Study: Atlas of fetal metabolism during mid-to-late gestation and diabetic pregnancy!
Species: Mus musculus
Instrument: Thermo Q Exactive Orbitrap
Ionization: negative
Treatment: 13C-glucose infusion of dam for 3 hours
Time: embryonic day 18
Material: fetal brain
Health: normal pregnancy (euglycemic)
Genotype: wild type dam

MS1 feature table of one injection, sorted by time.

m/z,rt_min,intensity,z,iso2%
517.7180,17.11,2.7e4,-,-
114.9789,17.11,2.5e4,-,-
96.0094,17.11,2.5e4,-,-
834.5342,17.11,2.3e4,-,-
578.6869,17.11,2.2e4,-,-
497.7410,17.11,2.1e4,-,-
362.7947,17.11,2.0e4,-,-
678.6422,17.11,1.8e4,-,-
116.9907,17.18,2.0e5,-,-
160.9271,17.18,1.1e5,-,-
116.9617,17.18,1.0e5,-,-
160.9409,17.18,8.3e4,-,-
596.6665,17.18,7.9e4,-,-
160.9551,17.18,7.7e4,-,-
116.9415,17.18,7.4e4,-,-
674.6398,17.18,5.4e4,-,-
179.9096,17.18,4.9e4,-,-
119.0003,17.18,4.8e4,-,-
154.9370,17.18,4.0e4,-,-
619.6787,17.18,3.7e4,-,-
627.6658,17.18,3.5e4,1,-
718.6039,17.18,3.4e4,-,-
576.6825,17.18,3.3e4,-,-
115.0153,17.18,3.1e4,-,-
796.5779,17.18,3.1e4,-,-
516.7189,17.18,3.0e4,-,-
756.5596,17.18,2.9e4,-,-
758.6229,17.18,2.6e4,-,-
440.7682,17.18,2.5e4,-,-
95.9744,17.18,2.5e4,-,-
609.6875,17.18,2.2e4,-,-
94.9689,17.18,2.1e4,-,-
567.6960,17.18,1.8e4,-,-
121.0394,17.18,1.7e4,-,-
222.0200,17.18,1.7e4,-,-
172.9160,17.23,1.2e5,-,-
160.9717,17.23,8.5e4,-,-
116.9756,17.23,6.9e4,-,-
194.9482,17.23,6.6e4,-,-
182.9698,17.23,6.6e4,-,-
680.6489,17.23,4.8e4,-,-
569.7005,17.23,3.6e4,-,-
698.6206,17.23,3.0e4,-,-
669.6577,17.23,2.8e4,-,-
734.5779,17.23,2.4e4,-,-
158.9361,17.23,1.9e4,-,-
618.6482,17.29,4.6e4,-,-
184.9882,17.29,3.3e4,-,-
818.5594,17.29,2.5e4,-,-
600.7017,17.29,2.2e4,-,-
780.6054,17.29,2.2e4,-,-
562.7117,17.29,2.1e4,-,-
501.7441,17.29,2.0e4,-,-
878.4972,17.29,1.9e4,-,-
651.6781,17.29,1.7e4,-,-
702.6302,17.34,3.6e4,-,-
466.7603,17.34,3.0e4,-,-
586.7000,17.34,2.5e4,-,-
764.6296,17.34,1.8e4,-,-
626.7188,17.34,1.8e4,-,-
492.7580,17.34,1.7e4,-,-
700.6571,17.34,1.6e4,-,-
182.9551,17.40,6.9e4,-,-
840.5411,17.40,2.1e4,-,-
686.6561,17.40,1.9e4,-,-
548.7438,17.40,1.7e4,-,-
182.9429,17.40,1.6e4,-,-
384.8153,17.40,1.5e4,-,-
182.9348,17.46,8.1e4,-,-
116.9930,17.46,6.7e4,-,-
620.6759,17.52,1.7e4,-,-
184.9512,17.58,2.1e4,-,-
566.6972,17.58,1.6e4,-,-
796.5797,17.58,1.6e4,-,-
584.6898,17.58,1.4e4,-,-
183.0273,17.64,6.6e4,-,-
117.9534,17.64,2.1e4,-,-
736.6411,17.64,1.6e4,-,-
490.7528,17.64,1.4e4,-,-
514.7085,17.64,1.4e4,-,-
515.7331,17.64,1.4e4,-,-
184.9684,17.64,1.3e4,-,-
439.7758,17.64,1.2e4,-,-
565.7102,17.64,1.1e4,-,-
676.6383,17.70,2.3e4,-,-
730.6114,17.70,1.2e4,-,-
182.9548,17.75,6.4e4,-,-
118.0077,17.75,1.3e4,-,-
294.8510,17.81,2.9e4,-,-
340.8293,17.81,2.4e4,-,-
470.7602,17.81,2.1e4,-,-
370.8044,17.81,1.8e4,-,-
272.8373,17.81,1.7e4,-,-
396.7956,17.81,1.7e4,-,-
533.7126,17.81,1.6e4,-,-
256.8954,17.81,1.5e4,-,-
161.9435,17.81,1.2e4,-,-
512.7309,17.81,1.1e4,-,-
492.7426,17.81,1.1e4,-,-
314.8505,17.86,2.9e4,-,-
